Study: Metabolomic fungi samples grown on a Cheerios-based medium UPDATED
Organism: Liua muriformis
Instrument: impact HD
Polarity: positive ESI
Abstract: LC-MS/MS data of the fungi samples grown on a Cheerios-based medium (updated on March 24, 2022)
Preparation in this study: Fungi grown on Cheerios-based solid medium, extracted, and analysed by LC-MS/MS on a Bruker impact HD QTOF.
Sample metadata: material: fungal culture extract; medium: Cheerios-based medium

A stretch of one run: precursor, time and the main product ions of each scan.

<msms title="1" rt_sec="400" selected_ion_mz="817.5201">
<MZ>817.520 814.531 761.463 645.404 455.215 343.117 309.170 297.134 295.151 267.119 255.122 253.104 237.110 235.133 211.095 209.078 197.077 195.100 181.084 179.068 137.055 123.040</MZ>
<rel>100 3 4 2 2 2 2 2 2 2 3 4 3 2 2 4 3 4 2 2 2 5</rel>
</msms>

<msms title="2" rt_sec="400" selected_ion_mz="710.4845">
<MZ>708.209 460.271 430.185 387.199 386.198 376.139 374.121 358.202 348.144 346.127 341.159 330.134 302.136 286.146 285.134 284.129 260.093 256.131 181.085 179.066 137.055 123.040</MZ>
<rel>28 54 25 36 70 51 62 100 43 28 23 80 57 25 24 92 25 48 25 24 32 33</rel>
</msms>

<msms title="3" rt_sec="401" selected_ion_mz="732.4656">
<MZ>732.467 730.451 729.518 676.400 674.392 498.383 474.378 387.208 385.183 341.155 329.156 313.158 279.158 269.132 267.122 255.123 209.078 197.077 195.100 181.083 137.056 123.040</MZ>
<rel>100 28 1 7 3 2 5 1 2 1 3 1 2 1 2 2 2 3 2 1 1 4</rel>
</msms>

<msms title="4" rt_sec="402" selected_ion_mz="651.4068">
<MZ>651.408 649.453 649.388 381.188 369.134 357.134 337.162 329.152 307.152 295.153 291.121 281.136 271.112 237.106 219.098 209.079 197.079 195.098 193.088 181.084 137.056 123.041</MZ>
<rel>100 17 25 8 8 22 9 8 9 10 8 7 9 8 7 11 12 12 8 13 8 18</rel>
</msms>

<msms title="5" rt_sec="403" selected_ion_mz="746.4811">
<MZ>746.482 744.467 690.417 689.410 688.401</MZ>
<rel>100 89 5 2 5</rel>
</msms>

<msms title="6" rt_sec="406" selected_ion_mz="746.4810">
<MZ>746.481 744.467 691.422 690.412 688.403 685.467 664.415 663.410 491.342 385.183 369.190 360.218 329.156 311.148 255.120 253.104 251.126 237.110 209.078 197.079 181.082 123.040</MZ>
<rel>83 100 3 6 5 3 2 5 2 3 3 2 3 3 4 2 2 3 5 4 3 7</rel>
</msms>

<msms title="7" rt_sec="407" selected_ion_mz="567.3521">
<MZ>565.338 317.141 290.146 289.143 265.104 261.147 261.073 251.090 248.131 243.065 237.107 233.079 215.068 209.078 207.099 205.086 197.077 193.079 191.066 187.075 164.079 123.042</MZ>
<rel>22 37 24 72 30 33 27 22 28 22 26 39 100 30 21 32 22 25 27 60 21 43</rel>
</msms>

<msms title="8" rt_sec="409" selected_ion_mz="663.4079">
<MZ>663.408 661.435 661.343 660.442 608.347 607.345 407.238 345.154 329.156 307.150 279.155 267.118 263.160 255.121 211.096 209.075 197.074 195.098 181.080 179.066 137.057 123.041</MZ>
<rel>100 3 1 3 3 7 2 1 2 2 6 2 1 2 2 3 2 2 2 2 2 3</rel>
</msms>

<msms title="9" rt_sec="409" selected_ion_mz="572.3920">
<MZ>572.394 512.371 460.267 400.246 329.155 311.147 295.150 269.135 266.138 255.118 253.105 248.126 237.107 223.091 209.076 202.121 197.078 195.099 193.082 181.083 137.056 123.039</MZ>
<rel>100 16 22 14 14 8 15 10 17 12 9 17 11 12 10 8 18 11 9 25 18 26</rel>
</msms>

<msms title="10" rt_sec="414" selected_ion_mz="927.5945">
<MZ>927.595 664.411 663.410 618.388 617.387 616.386 488.298 408.246 407.240 360.216 347.206 279.157 266.147 255.122 253.104 251.121 223.093 219.122 209.077 183.063 151.072 123.040</MZ>
<rel>100 2 6 1 8 20 1 7 22 2 3 5 5 2 2 2 1 7 2 1 5 2</rel>
</msms>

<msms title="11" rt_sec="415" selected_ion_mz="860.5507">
<MZ>860.551 858.536 805.490 804.487</MZ>
<rel>100 7 1 2</rel>
</msms>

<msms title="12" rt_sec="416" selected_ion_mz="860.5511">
<MZ>860.551 858.535 805.489 804.487</MZ>
<rel>100 9 1 3</rel>
</msms>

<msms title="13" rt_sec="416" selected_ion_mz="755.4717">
<MZ>755.471 753.451 700.412 699.409 439.230 311.145 307.151 295.154 283.112 281.136 265.103 255.121 251.123 237.107 223.092 209.078 197.079 195.099 184.072 181.084 137.055 123.040</MZ>
<rel>100 2 2 4 1 1 1 1 1 1 1 1 1 1 1 1 1 1 1 1 2 2</rel>
</msms>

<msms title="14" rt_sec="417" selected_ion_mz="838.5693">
<MZ>634.363 515.284 514.281 504.225 476.228 459.219 458.219 449.164 448.159 440.206 430.150 420.166 412.212 403.158 402.154 385.147 384.144 374.159 356.149 338.139 328.155 310.143</MZ>
<rel>12 9 31 24 10 11 48 12 43 14 22 29 9 19 100 13 54 21 36 23 10 10</rel>
</msms>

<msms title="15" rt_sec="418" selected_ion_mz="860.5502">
<MZ>860.550 858.535 805.492 804.487 802.475</MZ>
<rel>100 43 1 4 2</rel>
</msms>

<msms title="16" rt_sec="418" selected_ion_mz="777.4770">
<MZ>777.477 775.519 774.513 724.432 723.428 722.422 721.414 459.213 403.195 385.184 367.106 329.157 325.162 255.122 237.108 211.093 209.080 197.077 195.097 193.082 137.055 123.041</MZ>
<rel>100 2 3 3 8 2 4 2 1 1 1 2 2 2 1 2 1 1 1 2 2 3</rel>
</msms>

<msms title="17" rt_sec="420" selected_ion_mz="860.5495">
<MZ>860.550 858.536 805.497 804.482 581.240 527.297 472.244 471.237 443.218 415.173 341.158 325.163 267.119 255.118 223.093 209.077 197.078 195.100 193.083 181.085 137.056 123.040</MZ>
<rel>100 10 1 2 1 1 1 2 1 1 1 1 1 1 1 1 1 1 1 1 2 2</rel>
</msms>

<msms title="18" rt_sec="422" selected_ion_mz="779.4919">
<MZ>779.492 777.476 724.435 723.428 722.418 721.415 649.357 123.042</MZ>
<rel>100 40 2 3 1 2 1 1</rel>
</msms>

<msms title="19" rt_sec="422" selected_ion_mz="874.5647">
<MZ>874.566 872.550 819.506 818.501 816.481</MZ>
<rel>100 77 2 2 2</rel>
</msms>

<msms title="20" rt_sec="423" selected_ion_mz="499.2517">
<MZ>497.272 325.160 309.164 295.156 283.117 267.121 255.121 253.106 238.108 237.107 235.130 223.094 209.076 207.097 197.078 195.096 181.083 179.068 137.055 124.046 123.041 121.060</MZ>
<rel>45 21 27 37 26 22 40 30 23 81 30 26 27 21 43 52 100 22 52 24 93 27</rel>
</msms>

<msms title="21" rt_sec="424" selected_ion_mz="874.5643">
<MZ>874.563 872.550 818.498 816.484</MZ>
<rel>100 92 3 3</rel>
</msms>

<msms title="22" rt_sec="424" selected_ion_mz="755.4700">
<MZ>755.470 753.456 700.412 699.406 405.225 397.187 381.190 369.193 349.160 325.162 295.150 257.080 255.121 253.109 237.108 223.091 209.076 195.099 184.072 181.084 137.055 123.041</MZ>
<rel>100 2 2 4 2 1 1 1 1 1 1 2 1 1 1 1 1 1 1 1 2 2</rel>
</msms>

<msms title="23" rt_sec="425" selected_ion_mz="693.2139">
<MZ>693.214 691.435 691.197 690.483 690.199 387.195 385.182 381.190 357.151 329.155 313.161 255.119 253.102 251.090 237.110 223.096 209.077 197.078 195.098 181.083 137.054 123.040</MZ>
<rel>100 2 13 1 3 1 1 1 1 1 1 1 1 2 1 1 1 1 1 1 2 2</rel>
</msms>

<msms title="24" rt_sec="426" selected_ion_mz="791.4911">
<MZ>791.491 736.431 735.428 679.361 661.355</MZ>
<rel>100 2 5 1 1</rel>
</msms>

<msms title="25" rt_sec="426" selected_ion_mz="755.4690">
<MZ>755.469 753.454 700.415 699.405 397.180 381.184 365.191 341.155 311.144 267.121 255.119 253.102 237.110 223.093 209.078 197.076 195.098 184.073 181.081 179.066 137.056 123.040</MZ>
<rel>100 2 1 5 1 1 1 1 1 1 1 1 1 1 2 1 2 1 1 1 2 2</rel>
</msms>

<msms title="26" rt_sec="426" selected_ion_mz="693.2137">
<MZ>693.213 691.441 691.197 690.201 663.201 385.178 333.096 329.154 323.141 295.150 255.120 251.088 249.109 237.107 223.092 209.077 197.076 183.060 181.084 179.067 137.054 123.040</MZ>
<rel>100 3 15 3 2 2 3 3 2 2 4 2 2 3 2 3 4 2 3 2 4 3</rel>
</msms>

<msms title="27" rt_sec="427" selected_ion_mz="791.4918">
<MZ>791.492 737.439 736.430 735.428 661.362 255.117</MZ>
<rel>100 1 3 5 1 1</rel>
</msms>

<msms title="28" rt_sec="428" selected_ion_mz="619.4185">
<MZ>619.419 617.515 617.402 564.358 563.362 540.010 329.155 323.141 313.159 307.151 295.149 293.136 267.120 255.120 253.104 237.110 197.076 195.098 181.081 164.079 137.055 123.040</MZ>
<rel>100 2 13 2 3 2 4 2 5 2 2 2 2 4 2 2 6 2 2 2 3 5</rel>
</msms>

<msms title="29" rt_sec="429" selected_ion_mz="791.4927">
<MZ>791.492 736.432 735.430 661.357</MZ>
<rel>100 2 4 1</rel>
</msms>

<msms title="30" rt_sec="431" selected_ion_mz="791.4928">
<MZ>791.493 788.538 736.428 735.432 661.359 403.192 387.196 341.159 283.116 267.119 263.124 255.121 253.104 237.111 209.076 197.077 195.100 193.081 181.083 179.068 137.056 123.039</MZ>
<rel>100 1 2 6 2 2 1 1 2 1 1 1 2 1 2 3 1 2 2 2 2 3</rel>
</msms>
